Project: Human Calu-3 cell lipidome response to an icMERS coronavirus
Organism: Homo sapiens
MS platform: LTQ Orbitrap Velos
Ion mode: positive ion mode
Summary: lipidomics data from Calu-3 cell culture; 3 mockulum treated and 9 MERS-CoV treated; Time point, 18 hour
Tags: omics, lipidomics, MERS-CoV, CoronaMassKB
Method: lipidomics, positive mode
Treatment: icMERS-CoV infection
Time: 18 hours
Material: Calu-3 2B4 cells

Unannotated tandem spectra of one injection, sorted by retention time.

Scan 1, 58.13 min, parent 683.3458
strong (>30%): 309.283 340.007 666.146
medium (5-30%): 291.275 537.545 563.587 585.575
weak (<5%): 559.560 664.646

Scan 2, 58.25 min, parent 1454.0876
strong (>30%): 392.315 702.570 752.592
medium (5-30%): 361.285 364.253 561.581 611.643 952.933 974.786
weak (<5%): 339.355 734.690

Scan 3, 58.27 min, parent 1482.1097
strong (>30%): 720.738 747.697 762.753
medium (5-30%): 393.484 720.015 721.887 722.880 728.682 729.607 730.727 734.812 735.854 736.722 748.864 752.684 753.856 761.770 776.872 1336.017 1336.979 1423.368 1464.211

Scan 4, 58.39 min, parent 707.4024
strong (>30%): 322.045 351.353 690.424
medium (5-30%): 333.321 689.751
weak (<5%): 184.034 371.138 583.648 609.598

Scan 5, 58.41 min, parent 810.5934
strong (>30%): 146.982 184.073 605.551 627.532
medium (5-30%): 606.554 628.536 751.525 752.529 810.599
weak (<5%): 467.254

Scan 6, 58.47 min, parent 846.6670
strong (>30%): 184.073
medium (5-30%): 663.560 787.553
weak (<5%): 146.982 309.279

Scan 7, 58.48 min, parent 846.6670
strong (>30%): 661.735 787.696 788.743
medium (5-30%): 184.026 786.639
weak (<5%): 309.367 663.776 723.576 828.916

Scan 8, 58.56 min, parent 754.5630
strong (>30%): 392.372 393.381 613.670
medium (5-30%): 361.356 362.370 363.339 390.359 394.359 736.693
weak (<5%): 418.385 695.614 735.730

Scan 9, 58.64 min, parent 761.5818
strong (>30%): 184.045
medium (5-30%): 185.043 294.339
weak (<5%): 295.326 636.645

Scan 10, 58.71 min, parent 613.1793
strong (>30%): 355.139 356.143 357.095 358.046
medium (5-30%): 373.103 579.161 580.238
weak (<5%): 221.081 281.055 282.064 283.057 595.119

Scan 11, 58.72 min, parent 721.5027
strong (>30%): 184.033
medium (5-30%): 185.043 580.553 581.700 597.717 663.445
weak (<5%): 575.706 599.687 704.798 705.639

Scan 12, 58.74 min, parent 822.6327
strong (>30%): 184.002
medium (5-30%): 681.681
weak (<5%): 763.593

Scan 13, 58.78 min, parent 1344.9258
strong (>30%): 1328.004
medium (5-30%): 552.445 663.725 664.613 681.723 725.510 770.796 790.799 794.799 876.134 1060.978 1065.225 1105.841 1191.254 1200.302 1326.380

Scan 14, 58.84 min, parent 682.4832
strong (>30%): 283.339 664.926 665.706
medium (5-30%): 297.345 325.730 362.977 383.344 422.507 466.533 492.543 493.675 520.447 535.838 537.631 562.743 563.829 578.759 606.738 624.516 646.688 647.836 673.578

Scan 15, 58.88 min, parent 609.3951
strong (>30%): 355.069 496.269 497.271 553.335
medium (5-30%): 221.084 239.095 281.051 299.062 400.984 415.037 440.205 441.210 495.258 552.331 609.398
weak (<5%): 149.044 266.998 285.008

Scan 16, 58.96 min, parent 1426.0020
strong (>30%): 605.932 762.523 1302.199
medium (5-30%): 475.518 707.766 763.592 803.586 821.320 824.430 877.636 882.556 975.773 1106.769 1166.674 1253.037 1349.181 1352.779 1365.770 1369.206 1387.828 1408.093 1417.199

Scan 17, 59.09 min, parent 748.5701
strong (>30%): 183.994 607.645
medium (5-30%): 184.993 185.970 605.665 606.662

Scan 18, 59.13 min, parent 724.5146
strong (>30%): 364.223 600.600 681.467
medium (5-30%): 361.239 386.233 577.632 578.592 583.560 599.585 664.675 706.600 707.564
weak (<5%): 163.943 459.274 601.536 663.504 665.617 667.611 705.685

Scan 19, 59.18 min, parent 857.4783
strong (>30%): 184.073 195.036 770.476
medium (5-30%): 116.968 185.077 769.473
weak (<5%): 772.531

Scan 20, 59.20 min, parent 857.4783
strong (>30%): 194.938 770.568
medium (5-30%): 183.974 769.632 797.039 797.734 798.617 799.737 838.896 839.727
weak (<5%): 572.742 672.748 685.560 772.586 795.951 811.782

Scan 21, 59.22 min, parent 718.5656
strong (>30%): 184.026 378.329 379.320 380.307 577.617 700.668
medium (5-30%): 325.310 326.299 339.339 340.336 341.336 364.294 365.320 392.346 393.354 394.339 699.705
weak (<5%): 354.327 366.320

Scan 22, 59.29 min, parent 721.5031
strong (>30%): 184.004
medium (5-30%): 185.039 580.773 597.522 703.813 704.675
weak (<5%): 575.631 606.769 623.735 636.142 663.764

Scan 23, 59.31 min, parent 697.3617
strong (>30%): 323.293 340.023 680.213
medium (5-30%): 305.329

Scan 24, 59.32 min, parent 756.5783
strong (>30%): 363.289 364.292 365.295
medium (5-30%): 184.073 392.293 393.295 394.298 697.516
weak (<5%): 95.085 146.982 294.315 295.319 391.320 551.544

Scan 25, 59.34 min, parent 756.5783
strong (>30%): 364.356 392.409 393.365 394.346
medium (5-30%): 363.371 365.359 615.678 697.656 737.773 738.699
weak (<5%): 366.324

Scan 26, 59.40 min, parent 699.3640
strong (>30%): 323.381 324.381 325.387 342.024 681.785 682.430
medium (5-30%): 305.363 340.089 341.173 680.858

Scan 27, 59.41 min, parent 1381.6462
strong (>30%): 814.802 815.809
medium (5-30%): 568.594 787.040 788.873 813.843 820.870 837.785 842.695 892.976 939.879 987.411 1016.110 1179.163 1215.773 1233.323 1307.126 1322.297 1350.367 1352.347 1363.232 1364.535

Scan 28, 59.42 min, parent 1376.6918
strong (>30%): 818.695 820.682 838.569 1012.916 1189.347 1234.069 1315.045 1360.441
medium (5-30%): 361.302 631.674 941.678 978.688 1006.597 1015.868 1017.840 1039.076 1062.970 1091.763 1130.195 1332.997 1344.942 1357.186

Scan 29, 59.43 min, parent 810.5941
strong (>30%): 751.669
medium (5-30%): 627.688 751.039
weak (<5%): 752.303

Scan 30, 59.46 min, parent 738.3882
strong (>30%): 695.572
medium (5-30%): 294.292 295.283 400.368 597.605
weak (<5%): 163.902 378.336 615.667 679.582 720.763

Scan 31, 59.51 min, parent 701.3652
strong (>30%): 307.372 682.856 683.664 684.413
medium (5-30%): 326.402 342.078 343.053 344.056 364.348 603.274 638.524 641.730 643.408 681.799
weak (<5%): 210.254 490.232 501.565 546.532 665.826 674.554

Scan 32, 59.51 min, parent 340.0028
strong (>30%): 276.043 340.004
medium (5-30%): 130.991 196.983 218.985
weak (<5%): 91.008 104.016 105.024 121.019 124.023 168.988 216.989 230.021 263.011 309.993

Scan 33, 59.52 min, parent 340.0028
strong (>30%): 276.070
medium (5-30%): 103.974 121.040 197.022 218.963 247.254 263.029 265.274 323.322
weak (<5%): 95.062 97.066 123.129 124.020 131.004 135.144 266.264 280.241

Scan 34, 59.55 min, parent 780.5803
strong (>30%): 364.260 388.313 390.311 392.314 393.293 394.278 418.328 639.602 721.506 762.628
medium (5-30%): 360.361 363.291 387.294 389.318 391.384 417.377 420.331 421.336 422.319 497.325 736.594 761.652

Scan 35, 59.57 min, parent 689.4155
strong (>30%): 629.630 671.664
medium (5-30%): 349.294 545.543 557.522 559.528 601.495 615.557 627.704 631.677 632.771 633.542 643.763 653.787 670.646 672.554
weak (<5%): 184.025 405.400 447.322 591.789 645.808 654.654

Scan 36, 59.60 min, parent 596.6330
strong (>30%): 578.751
medium (5-30%): 340.420 560.724 579.725
weak (<5%): 577.920

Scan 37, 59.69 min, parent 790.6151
strong (>30%): 183.991 605.587
medium (5-30%): 184.980

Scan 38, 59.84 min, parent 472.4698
strong (>30%): 417.333 454.416 455.407 472.468
medium (5-30%): 151.035 203.142 204.055 412.327 413.281 416.418 437.428 442.669 456.332
weak (<5%): 207.096 237.143 325.397 341.327 349.019 370.299 381.309 391.194 427.361

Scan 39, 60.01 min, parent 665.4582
strong (>30%): 440.206 496.269 497.271
medium (5-30%): 309.279 311.294 439.203 441.209 495.265 552.332 553.334
weak (<5%): 384.144 385.146

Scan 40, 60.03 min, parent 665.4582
strong (>30%): 609.502
medium (5-30%): 552.465 553.452 608.602

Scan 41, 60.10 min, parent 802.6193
strong (>30%): 184.073
medium (5-30%): 120.966 164.008 491.253 661.552 759.529
weak (<5%): 307.300 760.534

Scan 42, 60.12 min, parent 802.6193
strong (>30%): 759.639
medium (5-30%): 183.996 414.346 661.682 679.692
weak (<5%): 491.319 509.379 640.754 758.730

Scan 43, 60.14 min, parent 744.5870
strong (>30%): 183.998 603.612
medium (5-30%): 504.412 726.748

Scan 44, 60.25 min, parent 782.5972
strong (>30%): 390.378 392.374 393.337 394.324 723.577
medium (5-30%): 389.336 391.396 599.588 641.669 739.608 763.668 764.673
weak (<5%): 602.670

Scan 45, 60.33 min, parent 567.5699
strong (>30%): 283.337 311.350 328.404 548.660
medium (5-30%): 312.359 329.394 549.644

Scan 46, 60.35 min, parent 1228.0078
strong (>30%): 760.679 1210.000
medium (5-30%): 375.164 514.360 565.283 603.487 606.197 676.676 727.549 728.436 782.954 794.856 801.719 817.541 906.071 963.746 1014.887 1030.107 1033.848 1168.023 1173.974 1184.402

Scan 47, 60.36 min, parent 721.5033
strong (>30%): 184.073
medium (5-30%): 185.077
weak (<5%): 186.077

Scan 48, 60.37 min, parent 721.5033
strong (>30%): 184.005 704.661
medium (5-30%): 185.015 186.004 364.309 371.029 565.771 566.778 597.650 623.734 624.734 661.774 662.619 663.647 679.702 703.652 705.581
weak (<5%): 483.497 581.639 598.665 664.634 687.757

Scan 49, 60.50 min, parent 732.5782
strong (>30%): 184.073 339.290 340.293 341.295 368.324
medium (5-30%): 95.085 294.315 295.319 365.264 367.321 369.327 392.292 393.296 394.298
weak (<5%): 97.101 109.101 121.101 135.117 296.322 364.261

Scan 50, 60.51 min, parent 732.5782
strong (>30%): 392.353 393.353 394.328 714.692
medium (5-30%): 339.339 340.342 341.348 364.328 365.316 366.319 367.380 368.386 369.384
weak (<5%): 184.038 591.632 713.709

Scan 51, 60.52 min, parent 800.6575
strong (>30%): 183.988 659.631 782.735 800.656
medium (5-30%): 184.997 620.760 658.670 757.584 781.862
weak (<5%): 186.057 615.642 657.641 740.712 741.605 742.701 758.626 764.766 783.701

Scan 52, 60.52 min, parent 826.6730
strong (>30%): 184.073 685.552 783.529
medium (5-30%): 120.966 164.008 185.077 186.078 222.014 335.331 487.221
weak (<5%): 145.998 703.564

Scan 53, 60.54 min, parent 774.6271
strong (>30%): 184.073
medium (5-30%): 185.077
weak (<5%): 125.000 186.078

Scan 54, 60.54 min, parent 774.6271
strong (>30%): 184.011
medium (5-30%): 185.001 505.439
weak (<5%): 731.652

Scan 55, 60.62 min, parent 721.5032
strong (>30%): 184.013
medium (5-30%): 184.964 371.196 661.675 663.710 702.877 703.745 704.760
weak (<5%): 537.689 597.593 623.775

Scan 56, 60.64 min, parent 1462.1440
strong (>30%): 730.766 731.759 732.665 981.759 982.862
medium (5-30%): 339.234 366.428 591.831 640.932 714.902 749.980 753.838 876.706 954.090 977.906 1103.854 1159.874 1192.751 1225.467 1400.048 1402.397 1431.869

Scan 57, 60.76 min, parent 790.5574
strong (>30%): 184.014 605.671
medium (5-30%): 185.008 747.727
weak (<5%): 731.653

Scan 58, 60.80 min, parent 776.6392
strong (>30%): 184.073
medium (5-30%): 185.077 186.078 652.600

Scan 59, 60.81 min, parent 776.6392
strong (>30%): 184.036 652.724
medium (5-30%): 185.007
weak (<5%): 186.010 733.651

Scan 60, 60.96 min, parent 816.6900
strong (>30%): 184.073
medium (5-30%): 185.077 186.078
weak (<5%): 125.000

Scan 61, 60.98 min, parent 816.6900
strong (>30%): 184.026 185.013 631.676 798.776
medium (5-30%): 186.021 757.682 773.613 799.716
weak (<5%): 758.739 807.510

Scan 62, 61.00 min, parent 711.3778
strong (>30%): 337.335 340.025 694.434
medium (5-30%): 319.340 565.676 587.655 591.678 612.667 613.652 693.674
weak (<5%): 590.700 692.425

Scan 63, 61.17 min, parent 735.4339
strong (>30%): 361.355 379.364
medium (5-30%): 183.961 321.985 589.572 593.635 594.612 611.578 637.625 717.832 718.443
weak (<5%): 615.702 716.858
